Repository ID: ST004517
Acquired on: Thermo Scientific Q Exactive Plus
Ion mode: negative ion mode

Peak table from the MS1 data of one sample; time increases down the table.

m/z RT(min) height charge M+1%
405.2651 11.57 1.6e6 1 25
539.3057 11.58 1.4e6 1 30
579.1728 11.58 1.3e6 1 31
481.3180 11.61 2.7e6 1 30
301.1564 11.62 2.6e6 1 17
453.2868 11.62 1.1e6 1 28
623.1990 11.64 1.2e6 1 31
261.0674 11.65 3.4e6 1 16
513.2901 11.65 9.8e5 1 29
471.2428 11.68 5.0e7 1 28
553.3214 11.68 3.2e6 1 34
513.3442 11.68 1.3e6 1 29
667.2253 11.68 1.2e6 1 35
589.3040 11.69 1.0e6 1 33
393.2655 11.71 2.5e6 1 23
565.2852 11.78 2.0e6 1 33
531.3010 11.78 1.6e6 1 30
495.3340 11.87 1.2e6 1 30
464.2201 11.89 1.0e7 1 30
418.2145 11.89 3.8e6 1 26
513.2903 11.89 1.5e6 1 31
408.2976 11.89 1.3e6 1 23
471.2433 11.95 1.0e7 1 27
466.2360 11.95 2.8e6 1 27
420.2305 11.95 9.8e5 1 25
112.9858 11.97 2.0e6 - -
146.9664 11.97 1.2e6 - -
563.2698 12.00 1.5e6 1 33
321.2081 12.00 1.2e6 1 21
116.9288 12.00 1.1e6 - -
453.2870 12.00 5.9e6 1 28
523.3113 12.00 2.2e6 1 31
112.9859 12.02 1.7e6 - -
407.2812 12.08 1.1e6 1 25
286.2395 12.08 9.6e5 1 17
483.3338 12.10 1.2e7 1 29
397.1699 12.10 2.1e6 1 21
483.2551 12.14 1.9e6 1 25
515.3061 12.16 2.5e6 1 30
112.9859 12.16 1.8e6 - -
227.1296 12.19 2.9e6 1 13
465.3232 12.19 2.2e6 1 30
497.3500 12.21 2.1e6 1 31
453.2867 12.23 4.0e6 1 28
407.2814 12.23 3.2e6 1 27
563.2700 12.23 1.1e6 1 35
453.2330 12.24 1.5e7 1 27
112.9859 12.25 1.8e6 - -
416.1992 12.28 1.2e6 1 26
481.3546 12.31 2.5e6 1 33
523.3112 12.31 1.2e6 1 34
497.3497 12.32 4.9e6 1 30
437.2918 12.32 4.3e6 1 28
495.3342 12.33 1.1e6 1 31
549.1055 12.35 9.6e6 1 30
515.3062 12.37 8.0e6 1 29
593.3357 12.37 2.8e7 1 37
455.2485 12.37 3.3e6 1 26
656.3318 12.37 1.0e6 1 38
593.1314 12.40 1.5e7 1 33
293.1766 12.40 1.5e6 1 16
591.3202 12.41 6.6e7 1 38
523.3112 12.41 1.0e7 1 32
1183.6710 12.41 2.0e6 1 81
654.3158 12.41 1.9e6 1 38
676.3365 12.41 1.3e6 1 38
613.3019 12.43 1.6e6 1 38
683.1631 12.44 3.7e6 1 36
443.0897 12.44 1.1e6 1 14
279.1099 12.47 1.1e6 1 8
435.2766 12.48 1.8e6 1 25
215.1660 12.48 1.5e6 1 11
459.2041 12.49 2.2e6 1 26
362.2925 12.52 2.6e6 1 19
465.3232 12.57 2.2e6 1 32
537.3271 12.59 9.9e6 1 34
455.2486 12.61 2.0e6 1 27
391.2864 12.63 1.8e7 1 27
437.2919 12.63 1.0e7 1 28
523.3114 12.63 2.0e6 1 29
459.2747 12.63 1.2e6 1 23
239.1297 12.67 2.5e6 1 14
383.0785 12.68 1.6e6 1 20
435.2765 12.71 1.7e6 1 27
459.2037 12.73 1.5e7 1 27
116.9288 12.73 1.9e6 - -
507.1025 12.73 1.1e6 1 18
449.1750 12.73 1.0e6 1 27
313.2394 12.74 2.6e6 1 17
112.9859 12.74 2.6e6 - -
549.2908 12.75 1.3e7 1 33
194.0828 12.77 2.8e6 1 10
741.1483 12.79 1.7e6 1 42
489.1322 12.84 1.9e6 1 17
785.1976 12.84 1.6e6 1 43
345.2117 12.84 1.2e6 1 20
112.9860 12.87 2.4e6 - -
553.1447 12.95 1.5e6 1 20
537.3272 12.98 7.9e6 1 34
438.2639 12.98 2.3e6 1 23
